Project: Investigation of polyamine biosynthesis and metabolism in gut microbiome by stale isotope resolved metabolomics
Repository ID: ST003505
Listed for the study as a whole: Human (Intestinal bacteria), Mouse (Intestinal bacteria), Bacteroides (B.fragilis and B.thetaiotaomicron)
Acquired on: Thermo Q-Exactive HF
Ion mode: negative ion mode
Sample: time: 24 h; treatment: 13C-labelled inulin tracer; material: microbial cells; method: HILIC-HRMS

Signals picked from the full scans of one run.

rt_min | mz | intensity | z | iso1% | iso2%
16.02 | 61.995 | 1.5e6 | - | - | -
16.02 | 88.986 | 8.9e5 | - | - | -
16.02 | 87.043 | 8.9e5 | - | - | -
16.02 | 84.007 | 8.0e5 | - | - | -
16.03 | 91.020 | 6.6e6 | - | - | -
16.03 | 96.967 | 1.4e6 | - | - | -
16.03 | 59.012 | 7.6e5 | - | - | -
16.03 | 94.978 | 6.0e5 | - | - | -
16.03 | 74.989 | 3.8e5 | - | - | -
16.03 | 115.074 | 1.4e6 | - | - | -
16.03 | 166.984 | 3.7e5 | - | - | -
16.06 | 93.032 | 5.3e5 | - | - | -
16.09 | 68.994 | 1.2e6 | - | - | -
16.09 | 65.012 | 1.1e6 | - | - | -
16.10 | 166.996 | 5.1e5 | - | - | -
16.11 | 91.020 | 3.6e6 | - | - | -
16.12 | 65.012 | 1.1e6 | - | - | -
16.12 | 59.012 | 6.2e5 | - | - | -
16.13 | 61.986 | 2.8e6 | - | - | -
16.13 | 101.058 | 1.8e6 | - | - | -
16.13 | 68.994 | 1.3e6 | - | - | -
16.13 | 96.967 | 8.6e5 | - | - | -
16.13 | 61.994 | 1.5e6 | - | - | -
16.13 | 60.978 | 4.4e5 | - | - | -
16.14 | 93.032 | 4.9e5 | - | - | -
16.17 | 68.994 | 1.2e6 | - | - | -
16.19 | 101.058 | 1.8e6 | - | - | -
16.19 | 68.994 | 1.3e6 | - | - | -
16.19 | 93.032 | 5.5e5 | - | - | -
16.22 | 91.020 | 3.9e6 | - | - | -
16.22 | 62.995 | 1.2e6 | - | - | -
16.24 | 143.105 | 5.6e5 | - | - | -
16.25 | 61.986 | 3.4e6 | - | - | -
16.25 | 68.994 | 1.6e6 | - | - | -
16.25 | 115.074 | 1.5e6 | - | - | -
16.25 | 65.012 | 1.1e6 | - | - | -
16.25 | 59.012 | 7.1e5 | - | - | -
16.25 | 87.043 | 6.7e5 | - | - | -
16.27 | 68.994 | 1.8e6 | - | - | -
16.27 | 96.967 | 1.3e6 | - | - | -
16.27 | 93.032 | 7.4e5 | - | - | -
16.27 | 143.105 | 6.6e5 | 1 | 10 | -
16.27 | 88.986 | 6.3e5 | - | - | -
16.29 | 101.058 | 2.5e6 | - | - | -
16.29 | 115.074 | 1.7e6 | - | - | -
16.29 | 87.043 | 7.5e5 | - | - | -
16.29 | 121.027 | 6.8e5 | - | - | -
16.30 | 61.986 | 2.3e6 | - | - | -
16.33 | 91.020 | 4.3e6 | - | - | -
16.34 | 61.995 | 1.4e6 | - | - | -
16.34 | 96.967 | 9.2e5 | - | - | -
16.37 | 68.994 | 1.5e6 | - | - | -
16.37 | 96.967 | 9.2e5 | - | - | -
16.37 | 88.986 | 5.5e5 | - | - | -
16.41 | 61.986 | 2.9e6 | - | - | -
16.41 | 59.012 | 6.4e5 | - | - | -
16.41 | 65.012 | 1.2e6 | 1 | 4 | -
16.41 | 96.967 | 9.1e5 | - | - | -
16.43 | 61.995 | 1.0e6 | - | - | -
16.44 | 61.986 | 3.7e6 | - | - | -
16.45 | 91.020 | 6.7e6 | 1 | 2 | 3
16.45 | 101.058 | 2.7e6 | - | - | -
16.45 | 68.994 | 2.1e6 | - | - | -
16.45 | 115.074 | 1.8e6 | - | - | -
16.45 | 96.967 | 1.4e6 | - | - | -
16.45 | 87.043 | 8.8e5 | - | - | -
16.45 | 93.032 | 8.8e5 | - | - | -
16.45 | 84.007 | 7.7e5 | - | - | -
16.45 | 121.027 | 5.8e5 | 1 | 9 | -
16.45 | 100.983 | 4.8e5 | - | - | -
16.45 | 92.019 | 3.8e5 | - | - | -
16.45 | 74.989 | 3.7e5 | - | - | -
16.47 | 61.995 | 1.3e6 | - | - | -
16.48 | 101.058 | 1.5e6 | - | - | -
16.48 | 68.994 | 1.2e6 | - | - | -
16.49 | 62.995 | 8.7e5 | - | - | -
16.50 | 115.074 | 1.2e6 | - | - | -
16.55 | 91.020 | 3.4e6 | - | - | -
16.55 | 101.058 | 1.6e6 | - | - | -
16.55 | 65.012 | 8.1e5 | - | - | -
16.55 | 84.007 | 4.5e5 | - | - | -
16.56 | 62.995 | 9.8e5 | - | - | -
16.59 | 61.986 | 2.4e6 | - | - | -
16.59 | 115.074 | 1.2e6 | - | - | -
16.61 | 68.994 | 1.3e6 | - | - | -
16.61 | 65.012 | 9.6e5 | - | - | -
16.62 | 61.995 | 9.9e5 | - | - | -
16.64 | 91.020 | 4.6e6 | - | - | -
16.64 | 101.058 | 2.1e6 | - | - | -
16.64 | 68.994 | 1.6e6 | - | - | -
16.64 | 65.012 | 1.0e6 | 1 | 4 | -
16.64 | 84.007 | 7.2e5 | - | - | -
16.64 | 93.032 | 7.0e5 | - | - | -
16.64 | 87.043 | 6.9e5 | - | - | -
16.64 | 59.012 | 6.0e5 | - | - | -
16.67 | 115.074 | 1.7e6 | - | - | -
16.67 | 143.105 | 6.9e5 | - | - | -
16.67 | 223.026 | 5.5e5 | - | - | -
16.72 | 59.012 | 5.0e5 | - | - | -
16.74 | 91.020 | 4.5e6 | - | - | -
16.74 | 68.994 | 1.7e6 | - | - | -
16.74 | 65.012 | 1.1e6 | - | - | -
16.74 | 93.032 | 7.4e5 | - | - | -
16.76 | 61.994 | 1.1e6 | - | - | -
16.78 | 59.012 | 6.5e5 | - | - | -
16.78 | 93.032 | 6.5e5 | - | - | -
16.78 | 115.074 | 1.8e6 | - | - | -
16.80 | 91.020 | 6.1e6 | - | - | -
16.80 | 61.986 | 3.7e6 | - | - | -
16.80 | 101.058 | 2.8e6 | - | - | -
16.80 | 68.994 | 2.2e6 | 1 | 1 | -
16.80 | 62.995 | 1.5e6 | - | - | -
16.80 | 65.012 | 1.1e6 | - | - | -
16.80 | 94.978 | 5.8e5 | - | - | -
16.81 | 59.012 | 6.8e5 | - | - | -
16.82 | 115.074 | 1.6e6 | - | - | -
16.84 | 61.995 | 1.2e6 | - | - | -
16.86 | 91.020 | 4.4e6 | - | - | -
16.86 | 61.986 | 3.2e6 | - | - | -
16.86 | 65.012 | 1.1e6 | - | - | -
16.88 | 87.043 | 3.9e5 | - | - | -
16.90 | 91.020 | 5.3e6 | - | - | -
16.90 | 68.994 | 1.6e6 | - | - | -
16.90 | 62.995 | 1.5e6 | - | - | -
16.90 | 59.012 | 5.8e5 | 1 | 7 | -
16.90 | 143.105 | 4.5e5 | - | - | -
16.93 | 61.986 | 2.5e6 | - | - | -
16.93 | 68.994 | 1.3e6 | - | - | -
16.93 | 93.032 | 5.4e5 | - | - | -
16.97 | 91.020 | 6.4e6 | 1 | 2 | 2
16.97 | 61.986 | 4.0e6 | - | - | -
16.97 | 101.058 | 2.9e6 | - | - | -
16.97 | 68.994 | 2.2e6 | 1 | 1 | -
16.97 | 115.074 | 2.1e6 | 1 | 7 | -
16.97 | 165.038 | 1.7e6 | - | - | -
16.97 | 96.967 | 1.3e6 | - | - | -
16.97 | 87.043 | 9.5e5 | 1 | 5 | 7
16.97 | 84.007 | 8.6e5 | - | - | -
16.97 | 59.012 | 8.5e5 | - | - | -
16.97 | 121.027 | 8.1e5 | 1 | 8 | -
16.97 | 88.986 | 7.1e5 | - | - | -
16.97 | 143.105 | 6.6e5 | - | - | -
16.97 | 94.978 | 6.0e5 | - | - | -
16.97 | 100.983 | 5.7e5 | - | - | -
16.97 | 73.027 | 4.0e5 | - | - | -
16.97 | 96.958 | 3.7e5 | - | - | -
16.97 | 74.989 | 3.6e5 | - | - | -
16.97 | 65.012 | 1.4e6 | - | - | -
17.02 | 121.027 | 5.0e5 | - | - | -
17.03 | 115.074 | 1.2e6 | - | - | -
17.03 | 59.012 | 5.5e5 | - | - | -
17.04 | 93.032 | 5.5e5 | - | - | -
17.04 | 91.020 | 2.7e6 | - | - | -
17.08 | 91.020 | 4.0e6 | - | - | -
17.08 | 68.994 | 1.4e6 | - | - | -
17.08 | 96.967 | 1.0e6 | - | - | -
17.08 | 65.012 | 9.1e5 | - | - | -
17.08 | 59.012 | 5.7e5 | - | - | -
17.11 | 65.012 | 1.1e6 | - | - | -
17.11 | 59.012 | 6.5e5 | - | - | -
17.12 | 91.020 | 5.8e6 | - | - | -
17.12 | 61.986 | 3.5e6 | - | - | -
17.12 | 101.058 | 2.4e6 | - | - | -
17.12 | 61.994 | 2.2e6 | - | - | -
17.12 | 115.074 | 1.6e6 | - | - | -
17.12 | 93.032 | 9.4e5 | - | - | -
17.12 | 84.007 | 7.4e5 | 1 | 3 | -
17.12 | 94.978 | 5.6e5 | - | - | -
17.14 | 146.963 | 3.7e5 | - | - | -
17.15 | 60.978 | 7.0e5 | - | - | -
17.16 | 68.994 | 1.4e6 | - | - | -
17.22 | 59.012 | 6.6e5 | - | - | -
17.22 | 68.994 | 1.5e6 | - | - | -
17.23 | 91.020 | 4.3e6 | - | - | -
17.23 | 61.986 | 3.3e6 | - | - | -
17.23 | 65.012 | 1.2e6 | 1 | 3 | -
17.23 | 62.995 | 1.1e6 | - | - | -
17.23 | 87.043 | 7.1e5 | - | - | -
17.25 | 68.994 | 1.2e6 | - | - | -
17.25 | 59.012 | 4.4e5 | - | - | -
17.26 | 61.995 | 1.2e6 | - | - | -
17.27 | 91.020 | 3.1e6 | - | - | -
17.29 | 115.074 | 1.4e6 | - | - | -
17.30 | 91.020 | 3.2e6 | - | - | -
17.30 | 68.994 | 1.3e6 | - | - | -
17.31 | 65.012 | 7.3e5 | - | - | -
17.31 | 93.032 | 5.2e5 | - | - | -
17.33 | 59.012 | 4.3e5 | - | - | -
17.35 | 115.074 | 1.2e6 | - | - | -
17.35 | 143.105 | 4.5e5 | - | - | -
17.36 | 68.994 | 1.1e6 | - | - | -
17.37 | 59.012 | 5.3e5 | - | - | -
17.39 | 101.058 | 2.0e6 | - | - | -
17.39 | 68.994 | 1.5e6 | 1 | 1 | -
17.39 | 115.074 | 1.4e6 | - | - | -
17.39 | 84.007 | 5.9e5 | - | - | -
17.40 | 91.020 | 4.3e6 | - | - | -
17.42 | 62.995 | 7.2e5 | - | - | -
17.43 | 115.074 | 1.4e6 | - | - | -
17.43 | 68.994 | 1.2e6 | - | - | -
